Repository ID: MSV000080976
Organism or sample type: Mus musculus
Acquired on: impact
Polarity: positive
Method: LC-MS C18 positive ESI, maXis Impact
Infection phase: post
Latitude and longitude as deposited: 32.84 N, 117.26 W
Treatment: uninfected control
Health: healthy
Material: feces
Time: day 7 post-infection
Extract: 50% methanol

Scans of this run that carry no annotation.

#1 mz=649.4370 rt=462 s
peakList = {117.095: 65.0, 131.074: 22.4, 175.136: 24.4, 279.235: 25.0, 335.260: 100.0, 336.263: 28.2, 613.411: 39.6, 613.910: 35.9, 646.474: 21.5, 647.422: 26.3}

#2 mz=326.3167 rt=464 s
peakList = {79.059: 19.2, 81.074: 14.9, 83.091: 27.5, 93.075: 19.6, 95.090: 25.3, 109.105: 20.3, 121.105: 39.4, 135.121: 21.6, 308.297: 100.0, 309.284: 51.7}

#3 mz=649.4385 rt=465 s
peakList = {87.048: 69.6, 99.085: 49.9, 103.044: 51.4, 108.089: 53.8, 117.094: 84.3, 157.126: 48.0, 175.137: 100.0, 620.410: 68.2, 620.913: 52.0, 647.340: 96.4}

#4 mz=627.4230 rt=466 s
peakList = {87.048: 29.9, 103.043: 33.3, 108.090: 44.3, 117.095: 100.0, 175.137: 71.0, 233.177: 41.4, 593.356: 29.1, 598.400: 38.1, 598.905: 38.0, 624.038: 40.8}

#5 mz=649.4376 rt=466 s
peakList = {108.090: 22.0, 117.094: 27.3, 157.127: 34.8, 175.137: 45.1, 199.025: 24.4, 471.383: 100.0, 620.408: 39.0, 646.478: 35.9, 647.342: 21.6, 647.423: 47.6}

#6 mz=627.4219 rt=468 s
peakList = {87.049: 34.9, 99.085: 41.6, 117.095: 100.0, 175.137: 35.2, 233.179: 36.4, 361.186: 49.3, 371.245: 36.6, 419.225: 42.6, 598.907: 39.2, 624.041: 47.9}

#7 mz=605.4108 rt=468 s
peakList = {87.048: 9.3, 103.043: 6.3, 108.090: 10.6, 117.096: 19.1, 165.095: 100.0, 175.137: 11.7, 233.177: 7.0, 431.387: 8.3, 576.390: 11.5, 603.386: 6.2}

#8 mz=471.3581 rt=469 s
peakList = {119.089: 7.1, 151.079: 7.8, 173.055: 7.3, 213.091: 8.7, 321.278: 100.0, 322.283: 14.6}

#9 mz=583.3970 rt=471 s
peakList = {99.081: 37.1, 117.093: 83.2, 145.091: 64.3, 175.138: 60.7, 339.290: 49.6, 389.221: 41.8, 447.264: 59.6, 554.377: 100.0, 554.879: 90.7, 555.386: 40.3}

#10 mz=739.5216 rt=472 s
peakList = {86.101: 65.5, 116.075: 53.6, 120.085: 56.4, 233.170: 29.0, 261.163: 19.5, 263.142: 100.0, 459.360: 85.5, 460.362: 30.9, 737.489: 76.1, 737.990: 59.1}

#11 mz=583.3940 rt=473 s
peakList = {115.078: 35.8, 117.094: 36.7, 145.089: 54.0, 175.115: 33.2, 277.218: 30.0, 331.172: 29.7, 339.293: 92.7, 505.302: 39.0, 554.377: 100.0, 554.870: 79.0}

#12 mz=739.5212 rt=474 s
peakList = {86.101: 14.0, 116.074: 12.7, 117.095: 8.0, 120.086: 16.0, 175.137: 6.5, 233.169: 6.8, 263.141: 19.8, 459.360: 20.1, 737.488: 100.0, 737.990: 91.1}

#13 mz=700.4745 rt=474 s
peakList = {87.049: 42.6, 103.043: 42.8, 108.092: 48.7, 117.094: 100.0, 137.112: 42.6, 157.124: 88.6, 175.137: 88.8, 233.180: 35.9, 623.368: 35.9, 671.442: 42.0}

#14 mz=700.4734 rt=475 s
peakList = {87.050: 32.1, 99.083: 24.8, 103.043: 26.7, 115.077: 25.7, 117.095: 100.0, 133.091: 32.2, 157.127: 38.2, 175.137: 61.2, 233.176: 46.4, 671.452: 34.3}

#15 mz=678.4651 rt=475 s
peakList = {87.048: 30.3, 103.043: 37.0, 108.089: 29.8, 117.095: 85.0, 137.111: 32.2, 157.125: 32.8, 175.137: 100.0, 233.177: 29.8, 649.427: 22.0, 649.932: 21.0}

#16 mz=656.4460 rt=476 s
peakList = {87.048: 29.7, 99.083: 37.0, 108.090: 40.6, 117.096: 73.4, 157.127: 29.8, 163.100: 22.2, 175.137: 100.0, 233.177: 19.5, 419.227: 28.2, 620.413: 21.9}

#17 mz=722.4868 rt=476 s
peakList = {87.049: 30.9, 115.080: 26.4, 117.095: 100.0, 133.092: 24.7, 175.137: 75.3, 233.178: 26.9, 389.252: 24.0, 639.396: 22.8, 693.458: 26.9, 719.500: 23.5}

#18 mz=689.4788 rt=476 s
peakList = {115.077: 55.7, 117.095: 73.2, 175.137: 100.0, 391.200: 54.9, 449.232: 54.9, 507.279: 61.8, 565.316: 56.0, 623.364: 63.5, 681.403: 74.2, 686.417: 76.2}

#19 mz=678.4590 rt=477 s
peakList = {108.090: 43.3, 115.081: 43.7, 117.095: 100.0, 137.111: 39.0, 157.127: 44.2, 175.139: 74.2, 233.180: 47.7, 405.211: 52.7, 649.428: 42.1, 649.936: 39.9}

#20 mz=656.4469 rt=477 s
peakList = {87.049: 62.6, 99.085: 38.2, 108.089: 74.7, 115.079: 60.3, 117.095: 100.0, 157.126: 55.2, 175.136: 67.6, 186.131: 31.9, 627.421: 56.3, 627.925: 33.4}

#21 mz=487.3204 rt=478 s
peakList = {95.090: 8.5, 123.121: 9.1, 181.088: 8.5, 197.084: 100.0, 198.088: 13.8, 205.088: 5.4, 231.103: 11.9, 235.101: 5.7, 237.113: 10.1, 245.120: 5.5}

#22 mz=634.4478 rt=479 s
peakList = {87.049: 53.2, 99.083: 37.2, 103.045: 27.4, 108.090: 67.0, 117.095: 100.0, 157.125: 61.2, 175.135: 75.7, 233.176: 41.4, 605.405: 29.3, 605.919: 29.1}

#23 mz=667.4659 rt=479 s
peakList = {103.041: 45.4, 117.094: 36.4, 405.214: 31.4, 463.252: 44.4, 579.333: 31.9, 634.408: 32.1, 637.373: 38.9, 664.426: 36.0, 665.428: 48.2, 665.492: 100.0}

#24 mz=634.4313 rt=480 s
peakList = {87.049: 39.7, 103.043: 40.9, 108.090: 79.8, 117.096: 100.0, 157.126: 57.7, 175.137: 71.5, 433.238: 30.0, 491.284: 31.9, 605.409: 46.4, 605.910: 31.0}

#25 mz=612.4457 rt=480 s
peakList = {87.048: 84.5, 99.086: 48.9, 108.090: 100.0, 117.094: 51.8, 137.111: 32.7, 157.128: 57.9, 175.136: 81.5, 552.368: 27.5, 609.350: 53.1, 610.346: 42.1}

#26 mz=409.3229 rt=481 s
peakList = {121.106: 7.9, 147.118: 12.8, 149.100: 100.0, 151.078: 73.8, 152.082: 9.1, 165.094: 7.2, 174.106: 7.0, 189.130: 49.7, 191.110: 20.3, 203.180: 8.4}

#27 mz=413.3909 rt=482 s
peakList = {121.104: 3.1, 149.100: 100.0, 150.104: 9.3, 151.079: 16.8, 174.108: 3.2, 175.114: 7.7, 189.131: 47.6, 190.134: 5.9, 191.110: 5.3, 203.147: 6.5}

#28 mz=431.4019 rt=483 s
peakList = {109.069: 3.7, 149.100: 100.0, 150.103: 13.3, 151.079: 5.5, 174.106: 2.1, 175.116: 4.2, 189.131: 23.4, 190.132: 4.1, 203.149: 4.9, 429.340: 4.5}

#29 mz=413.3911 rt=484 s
peakList = {149.100: 100.0, 150.104: 12.5, 151.080: 18.8, 174.108: 2.6, 175.114: 10.5, 189.131: 38.4, 190.135: 5.1, 191.112: 7.6, 203.149: 3.1, 205.124: 4.1}

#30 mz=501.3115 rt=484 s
peakList = {222.059: 14.8, 498.366: 23.3, 499.297: 17.4, 499.339: 100.0, 499.375: 86.6}

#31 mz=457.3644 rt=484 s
peakList = {121.105: 10.7, 135.121: 13.7, 137.099: 7.3, 149.137: 9.0, 162.028: 17.6, 165.094: 100.0, 166.099: 7.4, 177.094: 9.9, 197.097: 7.9, 205.124: 8.6}

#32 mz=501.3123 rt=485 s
peakList = {481.327: 3.0, 498.284: 2.4, 498.366: 4.1, 499.341: 100.0}

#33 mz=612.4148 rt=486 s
peakList = {99.085: 40.0, 117.096: 34.4, 140.071: 100.0, 331.179: 30.7, 335.166: 77.2, 583.387: 45.2, 583.890: 33.7, 609.373: 49.8, 610.342: 38.2, 610.426: 30.9}

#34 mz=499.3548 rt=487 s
peakList = {87.046: 11.4, 205.090: 9.1, 276.168: 14.0, 321.282: 15.6, 441.219: 17.4, 481.329: 27.7, 482.340: 10.4, 483.343: 16.7, 497.281: 75.2, 497.358: 100.0}

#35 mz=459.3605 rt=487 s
peakList = {95.090: 9.2, 149.100: 13.6, 163.115: 10.1, 165.094: 100.0, 166.098: 10.8, 177.092: 13.6, 191.110: 11.8, 197.085: 11.1, 205.125: 21.8, 457.350: 13.9}

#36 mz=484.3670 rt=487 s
peakList = {321.278: 63.9, 322.282: 17.9, 454.344: 4.9, 481.258: 100.0, 481.328: 13.7, 481.366: 48.3, 482.260: 61.2, 482.367: 29.7}

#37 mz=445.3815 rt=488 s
peakList = {95.088: 5.5, 121.105: 8.6, 123.120: 5.6, 135.120: 8.2, 151.078: 11.0, 165.095: 100.0, 166.100: 8.4, 188.073: 6.0, 191.109: 5.3, 442.343: 10.5}

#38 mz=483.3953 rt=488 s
peakList = {257.082: 3.2, 321.278: 12.7, 331.260: 4.4, 395.289: 4.5, 399.328: 8.9, 400.319: 3.1, 451.352: 2.6, 480.323: 5.7, 481.258: 100.0, 481.366: 68.8}

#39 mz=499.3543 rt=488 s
peakList = {163.076: 11.2, 441.224: 15.2, 497.282: 100.0, 497.361: 61.2}

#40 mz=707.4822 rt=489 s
peakList = {87.048: 47.1, 103.044: 28.9, 108.091: 45.7, 115.080: 32.4, 117.095: 100.0, 157.127: 41.9, 175.136: 64.2, 233.177: 35.9, 313.198: 31.8, 678.966: 24.2}

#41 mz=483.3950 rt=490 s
peakList = {321.279: 74.3, 322.285: 9.7, 399.323: 6.0, 453.373: 22.3, 454.382: 9.4, 465.374: 7.1, 466.368: 6.2, 480.318: 8.2, 481.258: 53.8, 481.368: 100.0}

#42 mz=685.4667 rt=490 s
peakList = {87.048: 55.3, 99.086: 46.0, 108.089: 75.0, 115.080: 48.9, 117.094: 98.7, 175.137: 100.0, 233.178: 48.6, 593.353: 37.0, 656.436: 50.4, 656.947: 38.3}

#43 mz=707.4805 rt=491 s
peakList = {99.085: 49.3, 103.043: 38.7, 115.080: 38.4, 117.096: 58.1, 133.091: 34.9, 157.107: 43.2, 157.125: 45.6, 175.137: 100.0, 579.334: 34.1, 705.388: 86.0}

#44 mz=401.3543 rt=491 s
peakList = {95.090: 10.4, 97.069: 64.8, 109.069: 100.0, 121.105: 9.9, 123.084: 17.2, 147.120: 9.1, 161.136: 9.3, 177.131: 8.8, 299.240: 15.7, 383.333: 26.3}

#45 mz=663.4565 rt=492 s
peakList = {87.048: 44.3, 99.084: 29.3, 103.042: 30.6, 108.090: 74.6, 115.078: 45.5, 117.095: 100.0, 157.125: 40.2, 175.136: 69.1, 634.431: 33.4, 661.464: 88.4}

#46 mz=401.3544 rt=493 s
peakList = {95.090: 9.0, 97.069: 67.6, 109.069: 100.0, 121.105: 8.7, 123.084: 16.8, 135.121: 8.7, 147.120: 8.9, 177.131: 8.7, 299.240: 12.6, 383.333: 21.1}

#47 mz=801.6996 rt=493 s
peakList = {97.069: 3.4, 109.069: 3.5, 299.240: 3.4, 383.333: 11.7, 384.337: 3.3, 401.344: 100.0, 402.347: 30.5, 403.349: 4.2}

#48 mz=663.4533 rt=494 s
peakList = {99.086: 39.3, 108.091: 38.2, 117.095: 100.0, 133.090: 28.2, 157.126: 27.5, 175.139: 30.2, 607.362: 26.9, 634.435: 45.6, 660.437: 30.5, 661.451: 63.2}

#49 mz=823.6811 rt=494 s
peakList = {117.095: 5.9, 175.136: 4.1, 210.045: 2.3, 423.325: 100.0, 424.329: 29.2, 425.335: 4.0, 441.335: 53.8, 442.339: 13.9, 443.342: 4.2, 821.997: 12.6}

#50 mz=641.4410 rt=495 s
peakList = {87.050: 57.9, 108.090: 38.1, 115.080: 35.5, 117.094: 78.2, 157.125: 39.2, 175.135: 100.0, 371.244: 36.7, 581.716: 44.7, 612.416: 47.3, 612.909: 36.7}

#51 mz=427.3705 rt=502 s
peakList = {149.098: 10.6, 151.079: 8.6, 159.120: 6.7, 163.116: 11.1, 165.094: 100.0, 166.099: 11.0, 177.094: 12.1, 191.111: 7.9, 205.125: 8.5, 231.138: 7.1}

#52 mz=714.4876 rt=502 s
peakList = {87.049: 40.8, 103.044: 47.1, 108.090: 66.5, 115.079: 32.5, 117.096: 100.0, 137.111: 32.1, 175.138: 80.6, 233.178: 46.1, 651.391: 35.9, 685.464: 42.1}

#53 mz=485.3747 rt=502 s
peakList = {135.120: 19.6, 482.371: 38.6, 483.381: 100.0}

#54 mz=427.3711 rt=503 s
peakList = {95.089: 4.0, 109.104: 4.5, 149.099: 12.8, 151.080: 6.2, 165.094: 100.0, 166.098: 10.7, 177.094: 6.1, 191.109: 5.4, 203.106: 4.4, 205.125: 11.4}

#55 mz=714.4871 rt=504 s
peakList = {87.049: 33.9, 99.084: 32.4, 117.094: 100.0, 157.107: 22.3, 159.141: 22.4, 175.135: 46.0, 186.127: 21.6, 306.282: 27.7, 389.253: 21.0, 709.430: 24.2}

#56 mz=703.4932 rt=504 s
peakList = {87.049: 68.3, 99.086: 100.0, 117.096: 98.0, 233.178: 74.3, 477.267: 64.4, 535.313: 70.9, 651.394: 68.9, 700.450: 83.3, 700.954: 74.8, 701.492: 73.7}

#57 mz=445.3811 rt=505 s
peakList = {149.099: 8.2, 151.079: 44.3, 163.116: 11.1, 165.094: 100.0, 166.096: 11.6, 177.094: 12.4, 191.109: 16.4, 205.126: 18.7, 219.140: 9.5, 427.358: 6.5}

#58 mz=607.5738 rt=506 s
peakList = {135.120: 11.4, 149.136: 11.7, 163.152: 9.6, 189.167: 12.1, 203.182: 11.6, 205.198: 10.8, 257.229: 11.6, 285.260: 13.2, 369.354: 100.0, 370.357: 31.8}

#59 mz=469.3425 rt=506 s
peakList = {176.075: 3.4, 187.041: 100.0, 188.043: 13.8, 205.050: 5.2, 319.261: 2.9}

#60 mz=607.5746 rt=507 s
peakList = {109.105: 10.9, 135.121: 13.4, 149.136: 14.9, 189.167: 13.9, 203.183: 14.2, 205.198: 11.7, 257.230: 12.6, 285.261: 15.1, 369.354: 100.0, 370.357: 31.7}

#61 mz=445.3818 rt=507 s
peakList = {149.100: 11.7, 151.079: 19.4, 163.114: 14.3, 165.095: 100.0, 166.097: 7.3, 177.097: 9.9, 191.110: 17.7, 203.114: 6.2, 205.126: 17.2, 231.141: 8.1}

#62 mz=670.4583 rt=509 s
peakList = {117.096: 100.0, 132.105: 64.8, 175.135: 51.8, 233.176: 45.0, 389.216: 49.9, 389.250: 48.2, 505.308: 42.0, 610.076: 58.6, 641.439: 63.3, 641.939: 49.1}

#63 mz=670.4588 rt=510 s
peakList = {117.095: 100.0, 157.107: 55.1, 157.127: 52.2, 175.137: 80.1, 233.176: 60.5, 389.244: 66.7, 610.077: 98.5, 610.395: 67.8, 610.752: 95.3, 641.448: 52.9}

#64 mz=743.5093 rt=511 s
peakList = {87.049: 34.4, 103.042: 21.8, 108.090: 72.4, 115.080: 40.4, 117.095: 100.0, 157.126: 65.9, 175.137: 82.9, 186.128: 21.5, 233.178: 45.2, 389.255: 26.5}

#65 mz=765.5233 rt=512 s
peakList = {108.092: 35.3, 115.080: 25.2, 117.095: 100.0, 157.126: 53.9, 175.134: 92.4, 186.125: 24.4, 233.177: 47.8, 381.169: 22.4, 389.250: 22.3, 736.499: 23.9}

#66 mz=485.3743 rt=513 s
peakList = {482.372: 5.4, 483.347: 100.0}

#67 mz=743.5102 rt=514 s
peakList = {87.049: 44.4, 99.085: 33.8, 117.095: 100.0, 157.127: 39.0, 175.138: 61.6, 233.176: 48.4, 361.183: 29.4, 447.293: 35.5, 477.273: 35.0, 709.437: 27.0}

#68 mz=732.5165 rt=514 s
peakList = {99.084: 37.9, 108.090: 59.5, 115.080: 44.7, 117.095: 100.0, 175.136: 75.3, 233.179: 43.9, 306.282: 64.8, 651.394: 34.2, 728.806: 39.3, 729.475: 61.9}

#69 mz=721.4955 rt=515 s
peakList = {87.049: 34.6, 108.090: 55.8, 115.080: 39.4, 117.095: 100.0, 157.127: 32.2, 175.137: 81.5, 233.179: 43.7, 718.474: 31.0, 719.473: 22.4, 719.518: 26.2}

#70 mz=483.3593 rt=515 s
peakList = {322.258: 10.2, 481.278: 14.5, 481.365: 100.0}

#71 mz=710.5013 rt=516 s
peakList = {117.095: 81.6, 157.128: 52.5, 175.137: 69.8, 375.200: 45.7, 433.241: 79.0, 491.286: 100.0, 549.329: 60.6, 607.369: 67.0, 665.417: 69.6, 707.473: 81.4}

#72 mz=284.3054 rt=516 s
peakList = {74.066: 30.0, 88.080: 46.4, 97.068: 13.7, 97.107: 15.1, 102.095: 100.0, 111.084: 15.8, 116.110: 22.7, 121.105: 23.1, 228.897: 11.6, 282.226: 11.1}

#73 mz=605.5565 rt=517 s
peakList = {109.106: 15.2, 135.121: 21.9, 257.229: 16.2, 367.338: 51.7, 369.353: 63.4, 370.355: 19.1, 385.348: 100.0, 386.352: 27.1, 403.360: 85.9, 404.361: 29.8}

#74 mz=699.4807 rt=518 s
peakList = {108.090: 61.7, 115.080: 46.5, 117.095: 100.0, 133.091: 44.2, 175.134: 41.1, 233.180: 57.1, 670.461: 54.4, 697.088: 49.9, 697.421: 63.3, 697.749: 58.0}

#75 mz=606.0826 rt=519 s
peakList = {87.049: 49.6, 117.094: 100.0, 133.090: 53.4, 175.135: 62.0, 367.338: 53.1, 447.291: 65.2, 481.263: 49.6, 505.334: 57.6, 603.383: 70.2, 604.035: 51.1}

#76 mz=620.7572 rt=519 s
peakList = {117.095: 35.5, 133.089: 14.2, 393.973: 13.9, 415.968: 17.5, 447.297: 20.7, 455.985: 23.7, 475.994: 14.2, 477.989: 42.5, 540.008: 100.0, 558.020: 36.8}

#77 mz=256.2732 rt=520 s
peakList = {69.076: 28.1, 70.072: 26.6, 83.089: 26.3, 84.085: 71.6, 98.101: 23.6, 238.254: 100.0}

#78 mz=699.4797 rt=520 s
peakList = {117.095: 100.0, 175.136: 76.5, 233.176: 41.6, 389.214: 42.8, 505.325: 42.3, 644.431: 44.2, 670.464: 56.3, 670.956: 46.8, 697.089: 42.7, 697.425: 47.2}

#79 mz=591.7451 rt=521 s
peakList = {115.079: 58.3, 117.095: 100.0, 133.090: 59.8, 175.136: 64.6, 313.199: 49.6, 331.210: 54.7, 389.253: 83.2, 393.212: 53.7, 495.278: 49.3, 505.332: 47.8}

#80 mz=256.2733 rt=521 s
peakList = {69.075: 19.4, 70.070: 33.4, 83.090: 49.1, 84.085: 54.9, 85.105: 15.1, 97.104: 22.8, 238.256: 100.0, 239.264: 15.3}

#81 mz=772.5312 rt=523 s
peakList = {87.048: 51.3, 99.085: 50.2, 108.090: 53.6, 115.080: 42.2, 117.094: 100.0, 157.127: 64.8, 175.137: 97.2, 233.178: 41.1, 389.255: 38.9, 447.293: 33.8}

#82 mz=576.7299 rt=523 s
peakList = {87.047: 73.1, 117.094: 88.9, 175.136: 77.2, 331.210: 54.5, 389.254: 97.3, 393.206: 100.0, 505.326: 70.9, 567.340: 79.9, 573.424: 87.3, 574.431: 51.9}

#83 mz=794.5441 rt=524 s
peakList = {87.049: 45.7, 108.091: 39.5, 115.079: 43.8, 117.095: 100.0, 133.091: 42.7, 157.107: 41.2, 157.127: 59.1, 175.136: 91.3, 186.128: 40.8, 791.512: 37.2}

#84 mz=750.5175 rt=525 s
peakList = {87.048: 9.6, 117.095: 22.2, 157.126: 9.5, 175.137: 17.3, 233.180: 10.1, 747.487: 74.3, 747.821: 100.0, 748.152: 70.4, 748.490: 29.6, 748.823: 16.3}

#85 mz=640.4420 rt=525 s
peakList = {87.049: 33.9, 115.078: 30.0, 117.095: 100.0, 157.127: 41.8, 389.255: 40.1, 505.337: 37.6, 637.407: 43.3, 637.729: 33.7, 638.393: 62.7, 638.717: 32.6}

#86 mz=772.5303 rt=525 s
peakList = {87.048: 19.8, 99.085: 22.7, 103.043: 19.2, 115.080: 23.5, 117.096: 100.0, 157.125: 26.9, 175.136: 52.7, 233.179: 28.5, 389.256: 20.2, 505.331: 19.5}

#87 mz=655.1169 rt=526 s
peakList = {99.084: 32.4, 117.095: 100.0, 157.127: 38.4, 175.137: 68.8, 389.250: 71.8, 447.290: 80.3, 505.340: 65.0, 563.377: 49.1, 652.400: 33.4, 653.060: 65.1}

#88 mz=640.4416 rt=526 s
peakList = {87.049: 78.4, 89.067: 53.1, 115.080: 58.0, 117.095: 78.7, 133.090: 69.6, 166.093: 54.1, 175.138: 61.7, 389.250: 69.9, 637.398: 100.0, 638.723: 58.3}

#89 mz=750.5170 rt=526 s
peakList = {87.050: 10.4, 117.094: 23.3, 157.107: 12.0, 175.136: 16.4, 331.211: 12.9, 747.483: 87.5, 747.820: 100.0, 748.154: 51.5, 748.493: 29.4, 748.815: 12.3}

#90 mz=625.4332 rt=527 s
peakList = {117.095: 6.6, 175.135: 4.5, 389.254: 4.3, 447.294: 3.7, 477.993: 6.0, 540.008: 9.6, 558.014: 6.6, 622.029: 100.0, 622.725: 3.6, 623.033: 25.4}

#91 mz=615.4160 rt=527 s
peakList = {87.049: 28.5, 99.084: 31.2, 117.095: 100.0, 133.091: 34.0, 175.136: 67.2, 389.253: 37.3, 447.291: 50.5, 505.336: 38.9, 612.065: 45.3, 612.410: 44.2}

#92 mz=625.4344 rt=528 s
peakList = {117.094: 7.7, 175.135: 4.4, 389.252: 4.7, 447.292: 4.9, 477.992: 5.4, 540.008: 12.3, 558.019: 6.3, 622.029: 100.0, 623.031: 23.8, 623.392: 5.0}

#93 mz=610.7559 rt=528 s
peakList = {115.081: 35.3, 117.095: 100.0, 157.127: 39.2, 175.137: 54.8, 233.177: 32.6, 389.251: 35.8, 447.295: 59.6, 505.330: 48.0, 608.049: 64.2, 608.379: 39.4}

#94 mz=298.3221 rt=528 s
peakList = {102.094: 54.6, 116.111: 28.7, 256.268: 100.0}

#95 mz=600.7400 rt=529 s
peakList = {87.049: 70.9, 89.064: 53.9, 99.084: 46.5, 115.080: 45.3, 117.095: 100.0, 133.089: 38.1, 157.127: 36.5, 175.137: 50.7, 389.256: 67.9, 447.294: 46.7}

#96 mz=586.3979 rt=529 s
peakList = {87.049: 51.1, 99.085: 33.8, 103.042: 33.6, 115.079: 62.8, 117.095: 100.0, 175.137: 59.7, 299.143: 50.2, 371.238: 42.3, 389.251: 49.5, 563.382: 34.0}

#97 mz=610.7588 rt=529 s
peakList = {117.095: 100.0, 133.090: 74.1, 157.124: 46.9, 175.137: 62.3, 389.253: 71.8, 437.239: 52.4, 447.297: 55.0, 495.280: 68.8, 553.319: 53.5, 609.034: 51.8}

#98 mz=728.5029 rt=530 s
peakList = {108.090: 41.8, 115.079: 41.9, 117.095: 100.0, 157.124: 30.8, 175.136: 75.4, 233.176: 47.5, 306.282: 35.6, 389.253: 39.1, 447.295: 33.5, 699.989: 35.9}

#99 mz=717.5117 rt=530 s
peakList = {99.085: 59.8, 117.058: 62.9, 117.094: 93.6, 175.137: 90.9, 389.210: 53.5, 447.255: 100.0, 447.292: 48.3, 505.301: 89.9, 563.340: 90.7, 679.426: 64.2}

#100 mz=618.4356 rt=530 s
peakList = {117.095: 45.1, 175.137: 35.3, 389.252: 36.3, 447.294: 37.5, 477.993: 24.3, 540.007: 54.3, 558.016: 25.5, 615.392: 99.7, 615.730: 100.0, 616.065: 41.3}
